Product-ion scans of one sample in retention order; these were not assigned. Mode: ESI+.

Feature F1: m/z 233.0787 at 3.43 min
mz = [127.0798,152.0913,200.0870,212.0917,215.1278,218.0681,220.0630,224.0532,229.1041,233.0807];
intensity = [0.252,0.226,0.183,0.146,0.140,0.243,0.213,0.146,0.176,1.000];

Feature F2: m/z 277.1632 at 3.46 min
mz = [139.1121,163.0289,173.0365,203.1297,218.0768,240.0673,241.1466,261.1249,261.1667,268.1357];
intensity = [1.000,0.482,0.388,0.376,0.477,0.318,0.753,0.318,0.706,0.429];

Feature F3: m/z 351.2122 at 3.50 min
mz = [97.1030,154.0885,191.1212,205.0923,229.1463,242.0891,243.0985,333.2094,349.2132,351.2146];
intensity = [0.198,0.212,0.218,0.189,0.209,0.189,0.183,0.183,0.186,1.000];

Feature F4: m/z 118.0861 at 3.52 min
mz = [99.0639,118.0868];
intensity = [0.209,1.000];

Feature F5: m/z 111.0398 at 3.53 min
mz = [88.0235,91.0275,97.0266,99.0164,100.0325,102.0340];
intensity = [1.000,0.795,0.461,0.551,0.987,0.846];

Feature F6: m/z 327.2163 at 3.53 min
mz = [107.0500,109.0662,123.0913,172.0860,176.1386,177.0553,217.1561,263.0786,291.1245,295.1919];
intensity = [0.326,0.708,0.410,0.337,0.332,1.000,0.376,0.376,0.506,0.337];

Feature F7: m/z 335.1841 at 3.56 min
mz = [137.0988,150.0640,162.0684,162.0988,181.0528,279.1448,281.1745,299.1843,316.2099,335.1830];
intensity = [0.301,0.380,0.337,0.319,0.976,0.392,0.380,0.361,0.355,1.000];

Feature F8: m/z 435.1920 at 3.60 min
mz = [107.0541,135.0789,207.0728,235.1646,251.1452,253.1795,417.1794,417.2627,418.2012,435.1898];
intensity = [0.604,0.613,0.694,0.568,0.649,1.000,0.784,0.910,0.568,0.676];

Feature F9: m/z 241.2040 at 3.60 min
mz = [99.0085,111.0418,113.0915,123.1182,131.9756,133.1039,174.0028,197.1202,199.0872,241.2030];
intensity = [0.178,0.233,0.151,0.219,0.247,0.127,0.205,0.171,0.151,1.000];

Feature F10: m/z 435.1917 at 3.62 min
mz = [116.0705,121.0417,125.1066,137.0616,139.0470,157.0515,169.0691,213.1179,400.1514,418.1648];
intensity = [1.000,0.928,0.800,0.800,0.842,1.000,0.886,0.928,0.900,0.872];

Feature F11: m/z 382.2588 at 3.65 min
mz = [151.0389,172.0468,192.1394,222.9238,237.1135,262.2239,290.2084,322.8334,342.9317,382.2544];
intensity = [0.407,0.493,0.529,0.421,0.450,0.721,0.628,0.414,0.407,1.000];

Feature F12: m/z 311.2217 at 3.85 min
mz = [101.0595,114.0916,123.0803,135.1137,193.1908,207.1325,211.1953,233.1942,293.2162,311.2251];
intensity = [0.552,0.509,0.509,0.586,0.604,0.621,0.561,0.526,1.000,0.535];

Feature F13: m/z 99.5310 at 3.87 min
mz = [88.0229,90.5267,97.0295,99.5301];
intensity = [0.543,0.578,0.561,1.000];

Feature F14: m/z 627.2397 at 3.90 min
mz = [151.0731,163.1052,169.0510,191.0704,209.0794,221.0756,233.0810,245.0582,283.0912,417.1571];
intensity = [0.833,0.551,0.536,1.000,0.812,0.507,0.478,0.580,0.464,0.587];

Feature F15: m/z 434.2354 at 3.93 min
mz = [89.0611,121.1034,125.1021,137.0243,139.0563,163.1153,205.0889,231.1185,243.1574,311.2348];
intensity = [0.608,0.745,0.765,0.726,0.745,0.696,0.657,1.000,0.696,0.902];

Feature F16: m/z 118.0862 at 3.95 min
mz = [91.0532,118.0860];
intensity = [0.266,1.000];

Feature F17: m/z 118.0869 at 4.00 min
mz = [116.9682,117.9586,118.0407,118.0867,118.1227];
intensity = [0.379,0.130,0.183,1.000,0.183];

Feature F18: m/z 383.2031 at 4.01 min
mz = [77.8760,144.1087,149.1030,187.0348,223.1437,232.1019,255.1209,307.1139,307.1871,355.1113];
intensity = [0.637,1.000,0.670,0.648,0.769,0.637,0.725,0.736,0.758,0.813];

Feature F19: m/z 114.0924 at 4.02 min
mz = [96.0423,114.0909];
intensity = [0.160,1.000];

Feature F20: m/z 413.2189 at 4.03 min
mz = [103.0728,109.0669,140.0732,171.1015,266.1831,297.1763,349.1109,393.7314,394.1812,413.2157];
intensity = [0.548,0.496,0.583,0.496,0.557,0.635,0.722,0.504,0.539,1.000];

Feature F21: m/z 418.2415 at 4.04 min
mz = [107.0829,161.0578,167.0741,191.0670,205.0809,225.0780,239.1352,243.1296,330.1061,383.2063];
intensity = [0.517,0.559,0.602,0.873,1.000,0.602,0.551,0.644,0.619,0.661];

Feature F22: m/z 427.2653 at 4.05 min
mz = [99.0402,127.0790,143.1073,184.9932,279.1549,293.2177,319.1899,406.9281,425.2187,427.2670];
intensity = [0.428,0.407,0.671,0.436,0.421,0.486,0.400,0.400,0.436,1.000];

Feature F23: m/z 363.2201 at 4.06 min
mz = [90.9773,163.0773,167.0709,181.0720,243.1388,265.2013,310.1731,330.2586,347.2031,363.2190];
intensity = [0.452,0.430,0.578,0.407,0.422,0.474,0.430,0.459,0.511,1.000];

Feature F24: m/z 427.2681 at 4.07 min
mz = [219.2028,225.1258,249.1519,271.1599,296.1799,340.0738,395.2239,409.1689,409.2208,427.2654];
intensity = [0.182,0.179,0.179,0.208,0.199,0.182,0.222,0.179,0.187,1.000];

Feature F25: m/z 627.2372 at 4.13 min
mz = [167.0718,209.0811,217.1444,227.1674,253.0895,367.1899,383.1024,393.1792,405.2055,625.6310];
intensity = [0.456,1.000,0.427,0.574,0.419,0.493,0.441,0.419,0.551,0.463];

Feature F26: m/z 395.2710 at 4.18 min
mz = [118.0859,119.0950,153.0908,203.1411,246.1549,277.1292,285.1318,313.0893,377.3231,393.2321];
intensity = [1.000,0.148,0.172,0.169,0.180,0.146,0.130,0.177,0.167,0.138];

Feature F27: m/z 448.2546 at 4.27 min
mz = [97.0658,119.0883,121.0400,123.0781,155.0772,184.1532,227.1302,245.1342,413.2213,433.2072];
intensity = [0.571,0.532,0.532,0.524,0.683,0.580,0.960,0.643,0.714,1.000];

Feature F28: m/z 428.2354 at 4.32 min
mz = [123.0781,187.1490,205.1237,207.1873,209.1146,277.2154,330.2010,392.1749,395.2435,426.1827];
intensity = [0.877,0.542,0.519,0.511,0.526,0.816,0.526,0.519,0.580,1.000];

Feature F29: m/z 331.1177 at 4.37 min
mz = [111.0418,114.0958,149.0590,215.0930,250.9406,251.1635,275.1968,296.2348,315.1142,331.1158];
intensity = [0.363,0.324,1.000,0.374,0.330,0.341,0.357,0.489,0.346,0.330];

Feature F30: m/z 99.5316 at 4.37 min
mz = [79.0186,80.9977,90.8788,90.9376,91.0229];
intensity = [1.000,0.321,0.299,0.190,0.182];

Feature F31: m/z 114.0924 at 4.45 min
mz = [96.0793,114.0921];
intensity = [0.257,1.000];

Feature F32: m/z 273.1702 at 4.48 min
mz = [140.9948,149.0933,150.1340,163.1459,181.1337,191.1077,227.1227,245.1413,246.1363,257.1412];
intensity = [0.408,0.392,0.542,0.683,0.542,1.000,0.550,0.950,0.433,0.508];

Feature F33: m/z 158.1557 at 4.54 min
mz = [95.0882,98.9414,102.0943,113.9600,121.9187,130.0938,158.1538];
intensity = [0.247,0.185,0.259,0.067,0.146,0.410,1.000];

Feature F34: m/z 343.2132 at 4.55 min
mz = [83.0484,86.0958,105.0359,123.0826,129.0868,163.0765,185.1421,195.1383,307.1971,309.2044];
intensity = [0.466,0.519,0.580,0.527,0.458,1.000,0.519,0.473,0.565,0.573];

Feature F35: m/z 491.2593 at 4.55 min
mz = [171.0993,227.1236,233.1572,243.1546,283.1566,295.2094,415.2556,471.2573,489.2853,491.2594];
intensity = [0.335,0.562,0.428,0.412,0.443,0.335,0.371,0.443,0.371,1.000];

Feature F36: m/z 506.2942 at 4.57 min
mz = [189.1313,221.1319,227.1294,228.1304,283.1483,319.9399,453.2488,489.2776,504.2959,506.2986];
intensity = [0.561,0.508,1.000,0.455,0.583,0.470,0.705,0.447,0.462,0.568];

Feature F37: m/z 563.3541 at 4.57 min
mz = [133.0833,155.0921,246.0833,267.1408,282.1690,371.2161,507.3602,528.3082,561.3262,563.3474];
intensity = [0.528,0.401,0.423,0.437,0.514,0.430,0.641,0.472,0.838,1.000];

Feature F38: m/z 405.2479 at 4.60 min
mz = [140.0662,143.1082,171.1003,195.1410,227.1287,284.9676,333.1407,369.2387,387.2339,388.2400];
intensity = [0.547,0.658,0.496,0.504,0.564,0.496,0.556,0.667,1.000,0.649];

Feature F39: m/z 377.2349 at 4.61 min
mz = [91.9375,118.0666,137.0664,161.1412,239.1292,253.0171,323.1890,341.1878,343.2635,377.2389];
intensity = [0.349,0.355,0.349,0.343,0.361,0.367,0.355,0.621,0.367,1.000];

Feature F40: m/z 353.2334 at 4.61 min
mz = [83.0828,136.1138,151.1075,164.2065,185.0961,189.1123,211.1030,264.1504,315.1472,344.1480];
intensity = [0.822,0.863,0.671,0.877,0.726,0.671,1.000,0.767,0.850,0.973];

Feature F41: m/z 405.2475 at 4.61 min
mz = [147.0782,168.1478,190.0977,240.2402,266.1444,335.2231,345.1740,360.1845,387.2389,388.2263];
intensity = [0.671,0.671,0.924,1.000,0.646,0.646,0.772,0.684,0.722,0.684];

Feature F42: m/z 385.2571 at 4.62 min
mz = [181.0936,189.0494,194.0789,323.1947,333.2098,340.1584,349.2300,356.9510,372.1284,385.2603];
intensity = [0.514,0.477,0.486,0.486,0.642,0.523,0.542,0.578,0.596,1.000];

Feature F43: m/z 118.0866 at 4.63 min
mz = [100.0219,118.0869];
intensity = [0.080,1.000];

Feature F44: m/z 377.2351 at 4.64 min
mz = [80.0612,119.0831,132.0944,136.0697,173.1125,182.0739,199.0789,207.1358,325.2312,377.2322];
intensity = [0.443,0.296,0.399,0.310,0.330,0.355,0.340,0.301,0.325,1.000];

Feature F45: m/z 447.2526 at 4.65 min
mz = [113.0979,127.1113,132.0693,227.1392,241.1432,245.1362,259.1572,284.6958,411.2440,429.2470];
intensity = [0.515,0.522,0.507,0.638,0.848,0.913,1.000,0.478,0.638,0.703];

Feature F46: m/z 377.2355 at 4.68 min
mz = [123.1179,143.1058,147.1144,167.0899,265.1302,327.2205,327.2564,359.2179,361.2114,377.2357];
intensity = [0.210,0.232,0.258,0.223,0.203,0.213,0.232,0.306,0.223,1.000];

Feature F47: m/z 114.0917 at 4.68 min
mz = [89.0930,94.0462,114.0951];
intensity = [0.022,0.317,1.000];

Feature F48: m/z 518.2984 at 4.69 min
mz = [95.0513,140.0712,152.1797,193.0859,202.0858,237.1413,280.1657,343.1825,507.4902,516.1159];
intensity = [0.800,1.000,0.527,0.527,0.563,0.655,0.545,0.600,0.545,0.555];

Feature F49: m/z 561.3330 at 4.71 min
mz = [183.0812,187.1055,237.1657,333.1795,333.2423,447.2686,525.3196,526.3043,559.3040,561.3273];
intensity = [0.638,0.694,0.574,0.583,0.555,0.601,0.565,0.620,1.000,0.657];

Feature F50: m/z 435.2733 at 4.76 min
mz = [99.0837,137.0559,150.0949,151.0732,227.1267,245.1375,359.2152,374.2210,380.2247,433.2670];
intensity = [0.542,0.527,0.565,0.504,1.000,0.802,0.496,0.534,0.527,0.626];

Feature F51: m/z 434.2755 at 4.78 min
mz = [109.1042,139.0571,161.0971,220.1250,227.1304,241.2331,357.1348,379.1750,392.8758,399.2478];
intensity = [0.585,0.510,0.381,0.381,1.000,0.388,0.395,0.415,0.517,0.490];

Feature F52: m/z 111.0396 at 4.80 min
mz = [81.5174,88.0192,90.5267,98.5129,99.5096,100.2587,102.1465,109.0358];
intensity = [0.483,0.401,0.415,1.000,0.497,0.095,0.041,0.401];

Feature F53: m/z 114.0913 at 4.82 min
mz = [106.5878,114.0928];
intensity = [0.015,1.000];

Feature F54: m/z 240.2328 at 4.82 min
mz = [89.0649,99.0422,105.0500,111.0230,111.0565,163.0763,223.1186,237.1229,240.2306];
intensity = [0.182,0.148,0.338,0.194,0.171,0.221,0.228,0.316,1.000];

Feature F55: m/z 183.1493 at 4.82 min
mz = [85.0733,97.0345,123.0407,137.0989,139.1103,141.9571,156.1373,159.9698,167.0771,183.1499];
intensity = [0.426,0.385,0.344,0.377,0.565,0.328,1.000,0.418,0.344,0.246];

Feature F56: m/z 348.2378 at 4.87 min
mz = [125.0933,171.1031,183.1297,189.1133,190.1177,195.0982,214.1146,302.3599,313.1978,331.2045];
intensity = [0.399,0.626,0.279,0.910,0.451,0.279,0.301,0.296,1.000,0.412];

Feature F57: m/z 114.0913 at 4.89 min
mz = [96.0871,114.0915];
intensity = [0.195,1.000];

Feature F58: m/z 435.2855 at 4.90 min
mz = [121.0393,125.0977,139.0532,171.1382,259.1470,401.2539,417.2830,433.2288,433.2385,435.2834];
intensity = [0.725,0.519,1.000,0.580,0.603,0.687,0.901,0.664,0.809,0.863];

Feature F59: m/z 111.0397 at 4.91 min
mz = [86.9315,88.0252,93.0463,99.0134,99.1114,100.0000];
intensity = [0.222,0.937,0.920,1.000,0.302,0.254];

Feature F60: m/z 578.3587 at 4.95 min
mz = [241.1405,250.1570,307.1452,354.1694,390.0518,395.2119,419.2549,440.2208,501.2664,503.2489];
intensity = [0.714,1.000,0.714,0.690,0.714,0.774,0.690,0.952,0.905,0.738];

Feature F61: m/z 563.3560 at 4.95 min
mz = [145.1007,155.0970,180.0970,199.1349,233.0811,296.1867,323.1158,341.2148,458.8918,563.3619];
intensity = [0.559,0.534,0.542,0.517,0.525,0.559,0.534,0.593,0.559,1.000];

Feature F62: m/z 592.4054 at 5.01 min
mz = [109.1084,165.0507,165.1273,193.1190,227.1367,357.0034,399.2416,400.2416,573.3495,590.3430];
intensity = [0.660,0.650,0.738,0.883,1.000,0.612,0.748,0.874,0.990,0.622];

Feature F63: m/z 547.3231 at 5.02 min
mz = [95.0823,122.1065,193.1245,199.1490,251.1642,271.1620,302.2007,388.4635,492.2986,545.3582];
intensity = [0.986,1.000,0.914,0.943,0.843,0.843,0.785,0.971,0.900,0.914];

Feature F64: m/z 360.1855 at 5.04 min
mz = [91.0552,105.0350,163.0747,181.0802,289.2285,296.9058,319.3180,333.1988,335.7547,342.2845];
intensity = [0.321,0.371,1.000,0.249,0.281,0.294,0.330,0.253,0.276,0.271];

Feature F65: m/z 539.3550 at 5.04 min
mz = [106.0753,109.0960,140.0663,143.1105,209.1233,229.1404,232.0081,243.1638,377.2268,440.0167];
intensity = [0.562,0.643,1.000,0.527,0.571,0.571,0.562,0.581,0.607,0.554];

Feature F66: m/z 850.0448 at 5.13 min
mz = [255.1147,317.9377,347.1787,487.3187,593.3854,735.3929,807.9980,815.8474,817.4267,850.0403];
intensity = [0.618,0.609,0.536,0.527,0.555,0.573,0.782,0.555,0.555,1.000];

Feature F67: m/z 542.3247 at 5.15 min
mz = [125.0933,143.1105,155.1064,189.1107,241.1530,261.0996,283.1650,347.2268,457.8579,505.3456];
intensity = [0.964,1.000,0.667,0.559,0.667,0.541,0.469,0.729,0.567,0.622];

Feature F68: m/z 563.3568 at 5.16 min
mz = [113.0958,173.1387,181.1257,216.0358,233.1389,347.1860,530.1880,547.3402,561.3325,563.3578];
intensity = [1.000,0.727,0.807,0.829,0.773,0.750,0.750,0.716,0.943,0.796];

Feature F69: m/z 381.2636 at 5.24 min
mz = [99.0441,134.9935,149.0665,249.1581,291.1924,310.1276,363.3148,371.1738,379.1130,379.2093];
intensity = [0.632,0.632,0.885,0.701,0.690,0.713,0.655,0.943,1.000,0.713];

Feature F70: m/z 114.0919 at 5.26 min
mz = [97.0639,114.0923];
intensity = [0.280,1.000];

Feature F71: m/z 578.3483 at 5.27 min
mz = [111.0817,163.0622,189.1177,274.0735,291.1384,316.1608,363.1938,520.1748,526.3409,545.6144];
intensity = [0.684,0.848,1.000,0.823,0.785,0.759,0.759,0.899,0.797,0.848];

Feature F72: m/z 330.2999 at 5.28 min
mz = [97.1011,107.0871,129.1003,132.9870,149.0614,175.1051,249.1991,294.2801,295.2255,328.2244];
intensity = [0.429,0.443,0.470,0.436,0.785,0.450,0.530,1.000,0.584,0.443];

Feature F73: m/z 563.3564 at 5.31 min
mz = [140.0675,151.1172,183.0570,280.1589,365.1322,462.2794,501.2887,504.0252,561.3343,563.3593];
intensity = [0.618,0.682,0.573,0.582,0.582,0.545,0.563,0.609,0.582,1.000];

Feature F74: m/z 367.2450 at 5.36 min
mz = [135.0790,153.1351,257.1602,268.2642,294.2603,306.2853,310.2292,311.2401,365.1891,367.2423];
intensity = [0.182,0.207,0.176,0.170,0.182,0.187,0.148,0.179,0.190,1.000];

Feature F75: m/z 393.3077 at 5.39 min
mz = [94.1194,110.0731,203.1441,235.1739,268.2584,298.1607,313.2163,335.2976,338.1484,393.3040];
intensity = [0.152,0.177,0.149,0.180,0.251,0.158,0.146,0.389,0.149,1.000];

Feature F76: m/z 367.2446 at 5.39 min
mz = [99.0442,126.9724,145.0672,173.0733,205.0412,310.2363,314.7096,365.1893,365.2310,367.2473];
intensity = [0.260,0.233,0.269,0.224,0.269,0.256,0.256,0.260,0.238,1.000];

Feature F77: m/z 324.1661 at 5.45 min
mz = [133.0648,176.0818,177.0877,190.1003,191.0910,205.1094,266.1604,281.1172,294.9325,324.1656];
intensity = [0.315,1.000,0.359,0.320,0.311,0.345,0.393,0.340,0.315,0.898];

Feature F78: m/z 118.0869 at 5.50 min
mz = [118.0868,118.1163];
intensity = [1.000,0.197];

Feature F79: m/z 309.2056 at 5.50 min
mz = [122.9855,141.0939,151.1075,165.1324,183.1735,193.1245,209.1520,273.1823,291.2163,291.9767];
intensity = [0.474,0.526,0.440,0.543,0.543,1.000,0.543,0.483,0.586,0.543];

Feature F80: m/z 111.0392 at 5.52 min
mz = [87.0057,87.0966,96.0131,97.0276,102.0340,108.8801,109.0669];
intensity = [0.897,0.154,0.346,1.000,0.705,0.205,0.333];

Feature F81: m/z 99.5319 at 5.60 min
mz = [79.0187,83.0846,88.0241,97.0130];
intensity = [0.482,0.197,1.000,0.307];

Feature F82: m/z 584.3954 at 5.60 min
mz = [110.1075,168.1065,184.0833,284.1892,285.1935,286.1890,299.6938,315.1190,359.1440,567.3112];
intensity = [0.208,0.172,0.161,1.000,0.361,0.242,0.164,0.172,0.186,0.197];

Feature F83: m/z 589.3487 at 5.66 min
mz = [133.1039,151.1111,151.1368,169.0951,223.0992,262.1832,289.1424,320.2387,323.1195,342.1410];
intensity = [0.319,0.333,0.348,0.314,0.329,0.329,1.000,0.324,0.324,0.319];

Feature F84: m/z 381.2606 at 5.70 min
mz = [147.0782,149.1321,201.1035,227.1586,257.1188,285.1219,291.2061,365.1702,379.2487,381.2598];
intensity = [0.198,0.208,0.219,0.177,0.208,0.243,0.247,0.194,0.302,1.000];

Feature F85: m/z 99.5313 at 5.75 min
mz = [79.0187,87.0020,88.0235,97.0306];
intensity = [0.421,0.157,0.983,1.000];

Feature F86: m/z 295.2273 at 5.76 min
mz = [97.0600,111.0837,119.0862,135.1229,149.0593,164.1173,189.1122,199.0705,249.2178,279.1865];
intensity = [0.459,0.549,0.784,0.703,0.432,0.432,0.406,0.549,0.432,1.000];

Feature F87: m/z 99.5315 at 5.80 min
mz = [88.0230,91.0248];
intensity = [0.536,1.000];

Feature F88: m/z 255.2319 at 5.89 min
mz = [97.1031,121.1035,142.8562,143.1058,149.0084,151.1075,186.1605,213.1790,219.2093,237.2179];
intensity = [0.988,0.916,0.940,0.807,0.735,0.868,0.771,0.747,1.000,0.843];

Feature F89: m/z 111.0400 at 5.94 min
mz = [88.0211,88.5029,90.5267,91.0286,96.0111,98.5108,99.5116,99.5340,107.5216,109.5158];
intensity = [0.479,0.423,0.451,0.402,0.423,1.000,0.402,0.909,0.451,0.550];

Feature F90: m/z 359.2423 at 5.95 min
mz = [105.0357,135.0790,163.0739,164.0777,199.1014,217.1416,229.1615,240.2001,277.2220,287.1496];
intensity = [0.335,0.348,1.000,0.348,0.411,0.557,0.443,0.354,0.430,0.386];

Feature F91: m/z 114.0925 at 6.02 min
mz = [95.0822,114.0914];
intensity = [0.196,1.000];

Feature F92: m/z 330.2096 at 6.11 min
mz = [105.0358,132.9916,149.0597,159.1187,187.1301,239.2522,289.1778,311.3158,313.1851,313.2946];
intensity = [0.460,0.367,1.000,0.374,0.432,0.381,0.525,0.403,0.367,0.489];

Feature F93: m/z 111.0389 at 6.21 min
mz = [87.0039,90.5248,98.5147,99.4998,99.5305,99.6704,101.0085,107.5134,108.5133,108.5361];
intensity = [0.711,0.555,0.430,0.406,0.352,0.281,0.484,0.523,0.195,1.000];

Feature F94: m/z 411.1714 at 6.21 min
mz = [85.0238,140.1463,153.8124,205.1152,227.2007,293.1295,331.2183,389.1615,393.1624,411.1744];
intensity = [0.356,0.253,0.275,0.309,0.271,0.279,0.515,0.305,0.511,1.000];

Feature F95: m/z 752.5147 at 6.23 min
mz = [89.0592,131.0842,177.1162,277.2120,309.2041,369.2194,375.9459,399.1673,535.2026,752.5139];
intensity = [0.158,0.158,0.158,0.160,0.145,0.185,0.193,0.198,0.145,1.000];

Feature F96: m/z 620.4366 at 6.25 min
mz = [121.0706,133.0857,164.1147,190.0976,391.2345,409.2292,435.2921,459.3263,603.4023,620.4361];
intensity = [0.261,0.245,0.257,0.299,0.249,0.270,0.241,0.237,0.245,1.000];

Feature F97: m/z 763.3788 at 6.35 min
mz = [149.1354,293.2213,341.2657,365.1319,421.2314,421.2968,422.2359,510.3422,603.8421,730.4843];
intensity = [0.125,0.150,0.148,0.342,1.000,0.132,0.215,0.128,0.168,0.142];

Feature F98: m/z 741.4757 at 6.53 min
mz = [92.8948,133.0871,177.1073,257.2451,483.3745,627.4634,628.4617,644.4966,645.4943,646.4948];
intensity = [0.218,0.235,0.225,0.218,0.258,0.345,0.207,1.000,0.636,0.347];

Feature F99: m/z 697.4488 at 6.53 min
mz = [89.0573,130.9999,133.0853,177.1108,395.1802,583.4395,600.4642,601.4736,602.4806,605.4135];
intensity = [0.101,0.104,0.198,0.156,0.088,0.101,1.000,0.410,0.188,0.125];

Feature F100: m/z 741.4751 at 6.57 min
mz = [89.0611,177.1116,195.1170,259.1439,302.2803,483.3731,627.4617,644.4939,645.4933,739.4203];
intensity = [0.149,0.151,0.144,0.142,0.217,0.206,0.390,1.000,0.233,0.155];

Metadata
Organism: Homo sapiens
Acquired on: maXis
Method: C18 positive ESI, maXis Q-TOF
Time: week 9
Clinical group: healthy
Material: skin swab, Face
Treatment: personal products resumed
Dataset: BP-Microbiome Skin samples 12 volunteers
